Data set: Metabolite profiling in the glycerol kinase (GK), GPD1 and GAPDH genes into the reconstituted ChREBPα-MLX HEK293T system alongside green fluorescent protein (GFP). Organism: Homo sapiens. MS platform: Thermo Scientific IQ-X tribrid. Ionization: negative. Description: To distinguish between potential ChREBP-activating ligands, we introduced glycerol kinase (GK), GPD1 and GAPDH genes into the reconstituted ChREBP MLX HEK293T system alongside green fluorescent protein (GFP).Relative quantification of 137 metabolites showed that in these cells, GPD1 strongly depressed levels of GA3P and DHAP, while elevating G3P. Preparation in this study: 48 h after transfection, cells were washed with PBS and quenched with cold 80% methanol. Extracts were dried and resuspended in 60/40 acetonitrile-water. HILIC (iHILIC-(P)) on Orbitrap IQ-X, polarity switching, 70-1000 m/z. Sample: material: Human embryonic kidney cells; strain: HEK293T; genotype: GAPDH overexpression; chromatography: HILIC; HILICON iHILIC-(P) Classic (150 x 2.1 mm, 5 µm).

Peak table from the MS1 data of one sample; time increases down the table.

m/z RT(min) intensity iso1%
164.035 6.25 1.8e4 -
130.042 6.25 1.7e4 -
152.883 6.25 1.7e4 -
202.108 6.25 1.6e4 -
89.247 6.25 1.6e4 -
241.145 6.25 1.3e4 -
96.922 6.28 8.3e4 -
130.889 6.28 7.0e4 12
132.946 6.28 6.0e4 -
172.958 6.28 5.9e4 -
128.892 6.28 5.7e4 -
140.976 6.28 5.1e4 -
231.081 6.28 4.0e4 -
104.035 6.28 2.2e4 -
89.033 6.28 1.8e4 -
138.860 6.28 1.6e4 -
133.014 6.28 1.5e4 -
106.041 6.28 1.4e4 -
158.847 6.30 1.7e5 -
199.805 6.30 1.6e5 -
161.842 6.30 1.1e5 18
286.912 6.30 1.1e5 -
232.924 6.30 9.4e4 -
166.833 6.30 8.9e4 -
187.038 6.30 7.0e4 -
209.934 6.30 6.7e4 -
159.845 6.30 6.4e4 -
217.083 6.30 6.4e4 -
203.067 6.30 6.2e4 -
197.093 6.30 5.6e4 -
288.909 6.30 5.0e4 -
201.802 6.30 4.2e4 -
142.973 6.30 3.8e4 -
109.077 6.30 3.5e4 -
196.028 6.30 3.4e4 -
246.109 6.30 3.4e4 -
189.035 6.30 3.2e4 -
237.091 6.30 2.7e4 -
84.045 6.30 2.3e4 -
123.949 6.30 2.0e4 -
74.940 6.30 1.7e4 -
144.970 6.30 1.6e4 -
171.077 6.33 9.8e4 -
323.079 6.33 7.2e4 -
322.083 6.33 1.6e4 -
222.044 6.35 1.2e5 -
312.999 6.35 3.4e4 -
75.009 6.38 1.4e5 -
239.003 6.38 6.9e4 -
279.053 6.38 5.2e4 -
228.099 6.38 4.2e4 -
238.007 6.38 1.8e4 -
232.094 6.40 2.8e4 -
307.115 6.40 1.4e4 -
376.082 6.43 3.2e4 -
242.115 6.43 1.7e4 -
287.052 6.46 1.6e5 11
111.020 6.46 1.5e5 -
784.149 6.46 1.1e5 31
162.041 6.46 1.0e5 -
70.946 6.46 5.2e4 -
87.973 6.46 3.8e4 -
283.068 6.46 3.1e4 -
89.970 6.46 2.9e4 -
198.954 6.46 2.1e4 -
455.097 6.46 1.9e4 -
201.088 6.48 2.4e4 -
125.946 6.48 1.9e4 -
348.087 6.51 2.0e5 16
342.119 6.51 1.1e5 16
175.072 6.51 8.6e4 -
165.034 6.51 7.6e4 -
181.029 6.51 5.6e4 -
277.032 6.51 5.2e4 -
202.072 6.51 2.4e4 -
233.042 6.51 2.3e4 -
220.082 6.51 2.3e4 -
315.131 6.51 1.5e4 -
233.078 6.54 1.2e5 -
161.057 6.54 1.1e5 -
187.109 6.54 1.1e5 -
408.162 6.54 1.1e5 -
173.082 6.54 1.1e5 -
282.109 6.54 5.6e4 -
291.066 6.54 2.4e4 -
125.001 6.56 2.1e5 -
116.035 6.56 2.0e5 -
172.098 6.56 1.8e5 -
105.019 6.56 1.8e5 -
162.982 6.56 1.8e5 -
129.056 6.56 1.7e5 -
178.051 6.56 1.6e5 -
144.030 6.56 1.5e5 -
88.004 6.56 1.5e5 -
207.068 6.56 1.5e5 -
201.077 6.56 1.5e5 -
136.863 6.56 1.4e5 -
216.088 6.56 1.3e5 -
118.992 6.56 1.3e5 -
154.087 6.56 1.3e5 -
